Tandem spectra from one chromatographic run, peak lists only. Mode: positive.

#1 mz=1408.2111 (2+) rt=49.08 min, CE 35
70-100%:
1996.026 1999.063
30-70%:
1837.217 1978.093 1988.482
10-30%:
1949.873 1960.910 1963.079 1965.210 1974.601 1977.321 1983.618 1990.430 1991.415 1992.147 1994.779 1997.186
0-10%:
1875.014 1876.109 1896.636 1897.526 1916.271 1932.622 1935.026 1946.088 1951.153 1957.136 1972.291

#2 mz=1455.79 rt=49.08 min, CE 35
70-100%:
542.968 1394.145
30-70%:
533.516 676.685 833.615 992.534
10-30%:
548.079 1150.677

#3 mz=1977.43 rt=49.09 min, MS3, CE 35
70-100%:
1961.624
10-30%:
1919.205 1957.843 1968.465 1973.875
0-10%:
1900.100 1902.872 1955.677 1967.164

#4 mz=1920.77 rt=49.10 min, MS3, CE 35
70-100%:
1851.327
30-70%:
1892.904
10-30%:
1771.519 1908.538
0-10%:
1697.319 1711.803 1764.987 1835.423 1853.035 1858.893 1871.188 1875.916 1880.936 1886.999 1893.593 1899.578

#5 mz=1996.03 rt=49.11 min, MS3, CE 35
70-100%:
1955.107 1979.443
30-70%:
1988.262
10-30%:
1857.357 1951.230 1972.309 1984.344
0-10%:
1750.736 1789.692 1941.606 1944.683 1957.022 1964.769 1974.593 1975.597 1978.354 1989.858

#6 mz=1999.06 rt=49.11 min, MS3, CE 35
70-100%:
1987.439
30-70%:
1911.313 1914.414 1922.168 1961.724 1980.638
10-30%:
1896.135 1926.358 1955.814 1964.126 1994.363
0-10%:
1854.094 1863.892 1869.387 1890.162 1903.510 1939.452 1941.417 1943.027 1960.345 1965.189 1979.369 1984.833 1985.883 1990.506 1993.147 1995.870 1996.799

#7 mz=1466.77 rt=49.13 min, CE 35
70-100%:
1443.780
30-70%:
1388.303
10-30%:
671.419 1096.887 1302.636 1444.505 1447.110
0-10%:
531.824

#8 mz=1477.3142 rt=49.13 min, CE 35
70-100%:
758.689
30-70%:
679.765 967.465 1107.626 1321.860 1331.911 1459.680
10-30%:
452.362 1149.653

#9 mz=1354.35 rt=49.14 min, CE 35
70-100%:
1095.662 1303.795 1337.947
30-70%:
1096.811 1147.189 1304.441
10-30%:
693.638 1153.555 1336.809

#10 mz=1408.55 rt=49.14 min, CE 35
70-100%:
1279.078
30-70%:
1390.172
10-30%:
541.820 662.485 1110.328 1149.298 1163.676 1181.136 1371.751

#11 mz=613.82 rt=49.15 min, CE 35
70-100%:
354.192 539.136
30-70%:
595.864 596.709 597.474
10-30%:
357.416 368.934 373.147 385.452 442.281 585.308 595.003
0-10%:
516.319 571.180

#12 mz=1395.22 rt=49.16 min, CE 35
70-100%:
1198.641
30-70%:
843.219 1363.795
10-30%:
599.468 895.640 1293.487 1298.403 1367.017 1377.927

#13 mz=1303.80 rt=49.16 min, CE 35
70-100%:
1285.965 1287.015
30-70%:
1161.669
10-30%:
752.641

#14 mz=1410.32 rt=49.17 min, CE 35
70-100%:
632.611 1391.932
30-70%:
588.709 686.035 1292.542
10-30%:
393.188 799.479 1233.664 1373.287

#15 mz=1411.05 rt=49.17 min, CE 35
70-100%:
1060.801
30-70%:
622.502 1068.470 1294.849
10-30%:
1166.715 1363.603

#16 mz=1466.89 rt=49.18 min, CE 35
70-100%:
655.811 1287.617 1448.062
30-70%:
435.989 1174.099
10-30%:
652.277 692.898 1086.046 1449.990

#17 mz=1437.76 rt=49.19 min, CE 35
70-100%:
650.057 730.455 1380.454

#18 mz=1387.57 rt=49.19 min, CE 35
70-100%:
1369.681
30-70%:
1335.958 1351.598
10-30%:
973.947 1015.796 1354.322

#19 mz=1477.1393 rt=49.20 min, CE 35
70-100%:
755.267 832.374
30-70%:
765.271 1302.355

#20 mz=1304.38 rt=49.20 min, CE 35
70-100%:
1220.026
30-70%:
520.431 893.715 985.734 1064.161 1177.574 1187.606 1240.462 1271.343 1283.291
10-30%:
654.913 723.242 804.461 876.528 877.708 933.434 944.677 952.419 1031.593 1080.799 1149.946 1183.209 1221.421 1239.243 1243.067 1264.746 1282.522 1285.472

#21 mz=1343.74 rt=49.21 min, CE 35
70-100%:
1325.444
30-70%:
819.131 1311.770 1323.747
10-30%:
401.228 523.410 805.288 918.503 1300.439
0-10%:
718.589 1326.594

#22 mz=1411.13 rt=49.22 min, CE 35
70-100%:
1282.325 1295.689
30-70%:
1038.044 1132.505 1133.543 1392.384
10-30%:
930.188 936.124

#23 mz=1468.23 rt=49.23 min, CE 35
70-100%:
900.456 924.438 1288.837
30-70%:
1121.519

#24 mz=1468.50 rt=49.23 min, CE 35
70-100%:
1394.143 1420.764
10-30%:
637.352 650.971 901.473 1288.167 1313.108 1450.293

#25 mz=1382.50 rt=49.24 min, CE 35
70-100%:
1363.887
30-70%:
1300.074 1304.225 1309.984
10-30%:
1148.877 1227.424 1236.167 1273.944 1295.462 1297.556 1321.997 1339.398 1351.653 1358.197
0-10%:
726.979 751.719 769.249 1194.787 1243.455 1244.630 1292.204 1294.228 1306.212 1328.098 1332.708 1336.830 1354.283 1365.859

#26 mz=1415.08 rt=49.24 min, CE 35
70-100%:
1380.829
10-30%:
1043.375 1211.955 1284.585 1313.505 1397.747
0-10%:
631.475

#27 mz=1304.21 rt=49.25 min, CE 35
70-100%:
934.695 951.292
30-70%:
414.877 640.980 781.107 1204.646 1228.993
10-30%:
847.648 1238.117

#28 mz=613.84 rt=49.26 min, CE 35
70-100%:
595.929
30-70%:
578.595 597.870
10-30%:
255.309 274.198 354.166 500.185
0-10%:
277.072 501.414 531.606

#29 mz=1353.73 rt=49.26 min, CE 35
70-100%:
1335.510
10-30%:
510.556 632.870 815.669 924.549 1232.675 1325.495
0-10%:
761.461 1077.362

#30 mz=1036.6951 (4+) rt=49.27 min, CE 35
70-100%:
1877.897 1889.283 1986.750
30-70%:
1963.663 1970.048 1972.478 1974.426 1981.442 1996.482 1998.157
10-30%:
1018.852 1900.871 1975.871
0-10%:
775.377 987.610 1019.736 1023.546 1804.062 1831.256 1855.774 1865.095 1930.264 1934.713 1952.908 1955.426 1976.902 1982.509 1991.236

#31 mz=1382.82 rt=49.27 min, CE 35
70-100%:
1310.260
30-70%:
1288.682 1358.372
10-30%:
1023.627 1124.794 1199.751 1274.299 1311.152
0-10%:
1157.207 1279.344 1295.016

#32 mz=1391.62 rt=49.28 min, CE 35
70-100%:
484.667 1319.677
30-70%:
429.027 649.968 874.082 1228.305 1278.425 1308.785 1367.214 1367.977
10-30%:
436.209 523.073 543.240 1158.159 1346.031 1348.743 1357.970
0-10%:
1318.912

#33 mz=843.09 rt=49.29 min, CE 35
70-100%:
750.605
10-30%:
582.249 600.097 692.223 696.309 814.485 825.286
0-10%:
495.351 543.371 635.820 639.504 647.503 657.215 678.609 716.816 726.309 751.373 752.396 755.442 757.587 774.526 790.926 799.649 807.254 815.648 821.127 824.328 832.403

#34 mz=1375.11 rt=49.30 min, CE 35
70-100%:
1332.282 1357.850
30-70%:
891.103 1067.818 1356.263
10-30%:
421.051 1132.729

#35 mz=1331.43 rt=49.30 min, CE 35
70-100%:
1107.153
30-70%:
1161.194 1239.066 1313.672

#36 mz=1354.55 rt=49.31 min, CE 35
70-100%:
1287.414
30-70%:
1226.818 1236.709 1333.468
10-30%:
432.532 938.376 1263.358 1276.767

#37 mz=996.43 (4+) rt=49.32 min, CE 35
70-100%:
1879.947 1967.891 1981.255
30-70%:
1924.600 1939.206
10-30%:
982.441 1891.701 1908.806 1917.529 1957.119 1975.306 1984.420 1986.607
0-10%:
973.727 978.314 1849.097 1887.214 1892.680 1926.363 1928.272 1936.378 1941.400 1944.109 1946.888 1951.415 1954.252 1969.199 1983.153

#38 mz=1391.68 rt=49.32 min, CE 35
70-100%:
1232.865 1367.165 1383.376
30-70%:
1249.027 1362.471 1374.794
10-30%:
643.991 852.719 861.517 1086.341 1320.171

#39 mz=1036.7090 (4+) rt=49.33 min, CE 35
70-100%:
1953.586 1979.820 1985.827
30-70%:
1853.842 1903.748 1941.263 1947.420 1967.702 1973.332 1975.823 1989.470
10-30%:
950.855 1772.440 1852.525 1892.814 1902.129 1920.835 1931.894 1938.008 1948.749 1955.602 1968.387 1977.551 1984.061 1991.938 1997.346
0-10%:
1846.932 1996.283

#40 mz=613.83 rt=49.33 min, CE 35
70-100%:
530.093 559.490 577.225 585.764 596.176 597.325
30-70%:
339.015 340.248 353.975 457.485 484.944 486.534 499.236 566.801 584.327
10-30%:
261.292 485.712 569.872

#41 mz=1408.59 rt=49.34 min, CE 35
70-100%:
1026.610 1367.218
30-70%:
891.228 1132.321 1368.943
10-30%:
616.318 758.435 915.568 1043.038 1050.806 1168.779 1264.518 1345.746
0-10%:
468.519

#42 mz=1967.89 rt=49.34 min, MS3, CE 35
70-100%:
1960.651
30-70%:
1845.433 1926.195 1963.148
10-30%:
1764.606 1786.992 1791.845 1869.882 1893.777 1897.889 1899.180 1920.011 1935.527 1953.264 1953.892 1962.119
0-10%:
1784.903 1863.246 1877.538 1888.289 1919.407 1933.573 1956.600

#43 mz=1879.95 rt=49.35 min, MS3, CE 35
70-100%:
1865.999
30-70%:
1832.579 1837.415 1861.666
10-30%:
1850.800
0-10%:
777.796 1013.907 1790.380 1803.270 1807.986 1809.625 1828.960 1848.607 1858.328 1874.862 1875.568

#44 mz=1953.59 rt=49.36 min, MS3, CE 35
70-100%:
1938.097
10-30%:
1738.793 1863.920 1894.464
0-10%:
1719.334 1754.298 1800.304 1833.891 1837.412 1853.316 1867.396 1873.325 1874.544 1878.708 1882.878 1900.217 1917.316 1923.452 1932.983 1934.705 1941.525 1944.011 1947.497 1949.126

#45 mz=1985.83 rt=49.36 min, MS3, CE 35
70-100%:
1966.004
30-70%:
1840.815
10-30%:
1831.453 1863.451 1927.925 1933.121 1946.185 1951.234 1961.910 1972.657
0-10%:
1813.431 1848.023 1878.469 1893.577 1900.704 1916.527 1919.329 1921.387 1944.956 1954.740 1963.282 1976.555 1980.245 1981.927

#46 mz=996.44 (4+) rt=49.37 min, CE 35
70-100%:
1959.867
30-70%:
1916.277 1939.927 1942.181 1952.140 1953.413 1976.064 1990.029 1994.095
10-30%:
1712.722 1806.555 1835.853 1918.639 1923.763 1945.864 1949.361 1957.478 1962.254 1979.431 1998.860
0-10%:
978.579 1865.350 1875.587 1909.452 1913.092 1933.015 1934.719 1988.271

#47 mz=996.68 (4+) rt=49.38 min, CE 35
70-100%:
978.320 982.806
30-70%:
975.318 1985.993
10-30%:
970.937 973.971 1878.063 1910.524 1973.434 1978.583 1986.791 1995.347
0-10%:
954.582 955.822 966.508 973.309 976.060 980.273 1829.611 1866.631 1870.318 1901.355 1905.313 1927.246 1966.201 1967.148 1969.302 1983.138

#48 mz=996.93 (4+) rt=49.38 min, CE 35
70-100%:
982.847
30-70%:
975.435 978.432
10-30%:
970.958 973.908 1999.375
0-10%:
953.699 954.967 957.593 966.433 976.399 979.898 980.768 1261.169 1272.497 1283.091 1284.078 1905.537 1958.589 1967.851 1974.271 1980.684 1987.554 1991.952

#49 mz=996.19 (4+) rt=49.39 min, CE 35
70-100%:
1990.677
30-70%:
1928.168 1959.698 1998.618
10-30%:
1903.396 1945.918 1951.679 1972.916 1995.731 1997.464
0-10%:
973.559 982.767 1855.036 1861.908 1889.855 1896.386 1917.529 1923.081 1937.507 1938.866 1941.127 1941.907 1951.074 1956.176 1957.835 1961.527 1971.451

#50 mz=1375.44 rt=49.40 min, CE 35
70-100%:
1253.397 1339.837 1357.928
30-70%:
1130.436 1137.426 1240.657 1245.640 1347.249 1357.230
10-30%:
608.240 758.008 1060.822 1254.061

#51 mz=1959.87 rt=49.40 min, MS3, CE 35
70-100%:
1831.324 1957.585
10-30%:
1876.029 1891.910 1900.356 1912.711 1923.422 1925.512 1927.643 1943.037 1945.965
0-10%:
1694.122 1717.074 1796.983 1835.921 1841.277 1879.726 1888.743 1891.011 1924.439 1934.938 1939.094 1940.161 1943.817 1949.846 1951.841 1953.853

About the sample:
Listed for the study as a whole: food metagenome, blank sample
MS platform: LTQ-FT (Thermo Fisher Scientific)
Sample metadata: organism: food metagenome; food: Bread
Project: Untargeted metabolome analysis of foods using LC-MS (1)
